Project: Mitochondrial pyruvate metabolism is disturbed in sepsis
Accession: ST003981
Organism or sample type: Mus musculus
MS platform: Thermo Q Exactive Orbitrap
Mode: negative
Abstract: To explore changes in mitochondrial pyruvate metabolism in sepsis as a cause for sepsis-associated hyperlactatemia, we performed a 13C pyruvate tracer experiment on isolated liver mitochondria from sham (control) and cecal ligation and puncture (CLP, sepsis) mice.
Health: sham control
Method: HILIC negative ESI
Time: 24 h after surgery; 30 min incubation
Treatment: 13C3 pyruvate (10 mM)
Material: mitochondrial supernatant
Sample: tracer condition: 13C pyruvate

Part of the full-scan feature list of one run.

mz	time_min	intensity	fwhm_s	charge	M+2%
340.068	24.07	3.3e5	10	-	-
224.148	24.07	3.1e5	12	-	-
342.063	24.08	5.6e6	17	1	-
295.173	24.08	2.9e6	15	1	-
198.150	24.08	2.2e6	19	-	-
324.141	24.08	1.8e6	15	-	-
327.116	24.08	3.4e5	15	-	-
247.154	24.09	4.4e5	17	-	-
316.138	24.09	4.1e5	79	-	-
215.184	24.09	3.1e5	52	-	-
354.190	24.09	1.4e6	15	-	-
330.227	24.10	1.8e6	16	1	-
167.071	24.10	3.2e5	25	-	-
287.168	24.10	3.1e5	27	-	-
513.354	24.11	1.1e6	13	1	-
286.265	24.11	6.3e5	15	-	-
366.261	24.11	3.4e5	10	-	-
343.063	24.12	4.9e5	14	-	-
330.146	24.12	4.1e5	13	-	-
270.206	24.13	1.9e6	14	-	-
270.091	24.13	1.4e6	132	-	-
284.266	24.13	3.2e5	11	-	-
494.333	24.14	3.1e5	13	-	-
251.131	24.15	6.1e5	15	-	-
73.029	24.16	4.7e6	3	-	-
281.186	24.18	1.3e6	35	-	-
324.191	24.18	7.6e5	14	-	-
280.154	24.18	6.4e5	66	-	-
413.301	24.18	4.3e5	36	-	-
370.185	24.18	4.1e5	37	-	-
199.108	24.18	3.5e5	12	-	-
160.893	24.18	3.0e5	56	-	-
270.170	24.20	3.8e6	34	-	-
270.087	24.20	1.4e6	133	-	-
185.129	24.20	3.3e5	13	-	-
437.221	24.21	5.6e5	2	-	-
522.326	24.23	4.8e5	17	-	-
242.149	24.23	3.3e5	4	-	-
542.353	24.23	3.2e5	30	-	-
100.934	24.24	1.1e7	193	-	-
491.273	24.24	1.2e6	13	-	-
497.359	24.24	1.1e6	14	1	-
199.134	24.24	1.1e6	18	-	-
468.315	24.24	4.3e5	17	-	-
303.199	24.24	3.4e5	10	-	-
511.411	24.24	3.0e5	5	-	-
469.291	24.25	1.0e7	11	1	-
226.149	24.25	1.3e6	4	-	-
586.334	24.25	3.1e5	7	-	-
455.311	24.26	1.3e6	22	-	-
508.339	24.26	8.8e5	23	1	-
465.296	24.26	3.4e5	9	-	-
297.180	24.27	1.7e6	19	1	-
467.312	24.27	1.6e6	18	-	-
541.349	24.27	1.1e6	31	-	-
406.207	24.27	6.5e5	20	-	-
580.433	24.27	5.0e5	17	-	-
467.275	24.27	3.3e5	13	-	-
492.277	24.27	3.1e5	10	-	-
497.322	24.28	7.5e5	26	-	-
401.264	24.28	3.8e5	30	-	-
117.925	24.28	3.3e5	24	-	-
226.138	24.29	5.1e6	4	-	-
226.155	24.29	1.0e6	9	-	-
326.159	24.29	9.4e5	31	-	-
495.343	24.29	5.9e5	23	-	-
484.302	24.29	3.9e5	16	-	-
439.280	24.29	3.3e5	22	-	-
171.122	24.30	5.0e6	18	-	-
471.297	24.30	4.8e5	9	-	-
436.218	24.30	7.5e6	15	1	7
652.490	24.30	1.3e6	14	-	-
324.120	24.30	8.9e5	21	-	-
526.358	24.30	7.5e5	27	-	-
450.234	24.30	5.3e5	17	-	-
524.342	24.30	4.8e5	21	-	-
470.331	24.30	4.1e5	22	-	-
129.111	24.30	4.0e5	16	-	-
477.285	24.30	4.0e5	13	-	-
429.259	24.30	3.8e5	19	-	-
501.281	24.30	3.5e5	37	-	-
182.155	24.31	2.8e6	18	1	-
126.129	24.31	1.8e6	18	-	-
113.024	24.31	1.8e6	3	-	-
521.323	24.31	1.6e6	17	-	-
524.370	24.31	5.3e5	21	-	-
133.924	24.31	4.7e5	129	-	-
264.118	24.31	4.3e5	21	-	-
481.291	24.31	4.2e5	36	-	-
570.340	24.31	4.2e5	15	-	-
538.349	24.31	3.8e5	26	-	-
102.932	24.31	3.5e5	64	-	-
124.113	24.31	3.2e5	8	-	-
485.359	24.31	3.2e5	13	-	-
326.068	24.32	2.0e6	13	-	-
453.312	24.33	8.6e5	14	-	-
509.323	24.33	5.6e5	30	-	-
653.494	24.33	5.1e5	15	-	-
372.033	24.33	4.0e5	15	-	-
285.152	24.33	3.4e5	18	-	-
